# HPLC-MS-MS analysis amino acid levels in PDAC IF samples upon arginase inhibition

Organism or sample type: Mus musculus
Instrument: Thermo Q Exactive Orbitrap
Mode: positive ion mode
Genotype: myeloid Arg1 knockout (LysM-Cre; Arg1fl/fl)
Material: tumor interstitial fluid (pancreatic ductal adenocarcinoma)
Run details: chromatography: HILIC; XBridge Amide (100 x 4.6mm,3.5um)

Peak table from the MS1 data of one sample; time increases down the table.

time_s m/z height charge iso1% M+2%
469 222.005 1.1e6 1 7 -
469 165.051 8.9e5 1 14 -
470 181.028 7.8e6 1 6 -
470 222.055 1.3e6 1 10 -
472 204.123 1.3e8 1 9 1
472 226.105 5.1e6 1 8 -
472 242.078 4.4e6 1 9 -
473 221.186 2.5e7 1 10 -
473 77.091 9.5e5 - - -
476 192.108 3.2e7 - - -
476 182.081 2.6e7 1 10 -
476 243.183 2.3e6 1 10 31
476 174.085 2.1e6 - - -
476 104.103 2.0e6 - - -
476 148.097 1.9e6 1 8 -
476 165.054 1.9e6 1 9 -
476 191.105 1.9e6 - - -
476 145.099 1.9e6 - - -
476 136.075 1.9e6 1 9 -
476 185.959 1.7e6 - - -
476 169.986 1.0e6 - - -
476 201.933 8.9e5 - - -
477 248.149 1.4e6 1 12 -
479 124.100 3.6e7 1 0 -
479 72.081 7.0e6 1 4 -
479 138.055 4.7e6 1 7 -
479 77.091 3.2e6 - - -
479 123.097 1.3e6 - - -
479 317.122 1.2e6 - - -
479 159.113 9.4e5 - - -
480 104.107 2.8e8 1 5 -
480 148.004 9.9e6 1 2 4
480 163.978 8.3e6 - - -
480 243.100 4.5e6 1 6 4
480 249.114 1.8e6 - - -
480 398.032 1.8e6 1 9 -
480 493.129 1.0e6 1 16 13
482 72.081 6.3e6 1 4 -
482 414.007 1.1e6 - - -
483 126.022 4.9e8 1 0 5
483 167.048 1.8e7 1 3 4
483 122.084 1.5e7 - - -
483 104.071 5.7e6 1 5 -
483 117.074 2.3e6 - - -
483 104.110 2.1e6 - - -
484 251.036 3.9e7 1 3 9
484 143.048 2.9e7 1 2 4
484 376.050 1.3e7 1 6 11
484 127.025 1.1e7 - - -
484 127.021 3.4e6 - - -
484 393.077 2.5e6 1 8 12
484 108.011 2.0e6 - - -
486 70.065 3.9e6 - - -
486 126.028 1.7e6 - - -
486 75.076 1.6e6 - - -
487 104.071 4.7e6 - - -
487 116.066 1.2e6 - - -
489 241.085 5.5e6 1 7 4
489 247.099 1.5e6 - - -
489 491.114 1.1e6 1 18 13
490 130.086 3.8e6 1 5 -
490 121.081 2.9e6 - - -
491 116.070 2.2e8 1 6 -
491 122.084 8.6e7 - - -
491 70.065 8.6e6 1 4 -
491 75.076 2.7e6 - - -
491 247.057 2.3e6 1 9 -
493 104.107 2.2e8 - - -
494 83.060 5.2e6 - - -
497 230.095 3.6e7 1 9 4
497 139.119 4.2e6 - - -
497 186.106 1.3e6 - - -
499 268.051 1.7e7 1 8 8
499 252.077 7.3e6 1 8 3
499 104.103 1.5e6 - - -
500 289.144 1.1e6 1 9 5
504 146.165 3.0e6 1 7 -
504 110.027 1.0e6 - - -
506 241.154 2.2e6 1 11 -
506 81.045 1.4e6 - - -
506 122.081 1.3e6 1 6 -
506 310.113 1.2e6 1 9 -
506 203.223 9.5e5 1 12 -
507 90.055 7.8e6 - - -
507 83.060 5.0e6 - - -
507 64.016 1.9e6 - - -
509 175.107 1.6e6 - - -
512 110.027 4.6e6 - - -
512 184.094 3.9e6 1 6 -
512 146.081 1.2e6 - - -
513 133.080 1.0e7 1 18 1
513 132.066 9.4e6 1 5 -
513 200.068 3.7e6 1 9 7
513 162.105 2.4e6 - - -
513 162.103 9.4e5 - - -
513 162.121 8.9e5 - - -
514 132.071 1.5e6 - - -
514 118.122 9.9e5 - - -
516 162.112 4.1e8 1 8 -
516 170.032 1.4e7 1 4 6
516 154.058 1.1e7 1 4 -
516 323.217 2.4e6 1 11 -
516 136.048 2.3e6 1 4 -
516 163.109 1.5e6 - - -
516 265.212 1.3e6 1 15 -
517 132.077 4.2e8 1 4 -
517 90.055 6.8e7 1 3 -
517 263.146 2.2e7 1 8 1
517 94.062 9.1e6 - - -
517 133.074 4.2e6 1 4 -
520 411.160 9.2e5 - - -
520 132.083 9.1e5 - - -
521 296.065 2.9e7 1 8 6
521 280.091 2.4e7 1 7 1
521 102.055 2.4e6 - - -
521 419.214 1.4e6 1 18 -
523 389.179 3.9e7 1 12 2
523 120.065 2.7e7 1 4 1
523 125.076 1.4e7 - - -
523 114.066 4.5e6 - - -
523 118.061 4.1e6 - - -
523 84.044 1.8e6 - - -
523 74.060 1.5e6 - - -
523 326.107 1.3e6 - - -
524 148.053 1.2e6 - - -
526 76.039 3.1e6 - - -
526 166.053 2.2e6 1 7 -
526 132.066 1.5e6 - - -
526 184.073 1.1e6 - - -
526 229.154 1.0e6 1 13 -
527 258.110 6.1e8 1 9 1
527 148.060 2.6e8 1 6 1
527 154.074 1.8e7 - - -
527 118.061 1.6e7 - - -
527 316.162 6.1e6 1 9 -
527 102.055 3.6e6 1 5 -
527 104.070 2.6e6 - - -
527 172.067 1.7e6 - - -
527 149.057 9.6e5 - - -
529 116.070 7.0e6 1 6 2
529 84.044 3.3e6 1 5 -
529 375.163 1.8e6 1 11 -
529 136.064 1.5e6 - - -
529 90.091 1.1e6 - - -
529 124.999 9.4e5 - - -
530 76.039 8.2e6 1 2 -
530 134.045 5.2e6 - - -
530 207.145 1.2e6 - - -
532 333.178 4.9e6 1 14 -
532 114.066 4.6e6 - - -
532 171.076 3.2e6 1 8 -
532 473.164 9.5e5 1 15 -
533 130.050 7.3e7 1 5 1
533 76.076 3.5e7 - - -
533 104.070 6.7e6 1 3 -
533 162.076 5.8e6 - - -
533 137.071 3.3e6 1 6 -
536 147.076 1.7e8 1 0 1
536 148.079 1.0e7 1 10 -
536 185.032 1.7e6 1 5 7
536 169.058 1.4e6 - - -
537 151.144 7.8e7 1 0 -
537 146.117 5.3e7 1 7 -
537 216.063 5.1e7 1 5 1
537 76.076 4.1e7 1 3 -
537 134.045 1.6e7 1 4 -
537 152.147 4.9e6 1 5 -
537 139.055 3.1e6 - - -
537 238.045 3.0e6 1 6 -
537 198.052 1.7e6 1 6 -
537 431.118 1.7e6 1 9 -
537 362.131 1.2e6 1 12 -
539 83.060 6.1e6 - - -
542 156.077 4.5e7 1 6 -
542 165.088 4.4e7 - - -
542 348.069 7.4e6 1 11 2
542 254.019 2.5e6 1 6 -
542 118.079 2.3e6 - - -
542 396.174 1.2e6 1 6 -
543 181.119 1.2e8 1 1 1
543 176.103 1.7e7 1 6 -
543 159.076 4.1e6 1 7 -
543 361.231 1.5e6 - - -
543 182.116 1.3e6 - - -
543 110.071 1.3e6 1 6 -
543 205.081 9.5e5 - - -
544 160.133 2.6e8 1 9 -
544 164.093 2.7e7 1 1 1
544 133.061 1.7e7 1 4 -
544 203.101 5.0e6 - - -
544 180.116 3.8e6 - - -
544 110.057 2.7e6 - - -
544 170.092 2.7e6 1 7 -
544 173.021 1.4e6 - - -
544 117.084 1.2e6 - - -
546 106.050 5.6e6 - - -
547 219.075 4.0e7 1 1 7
547 214.058 6.0e6 1 8 -
547 79.990 5.4e6 - - -
547 110.057 3.1e6 - - -
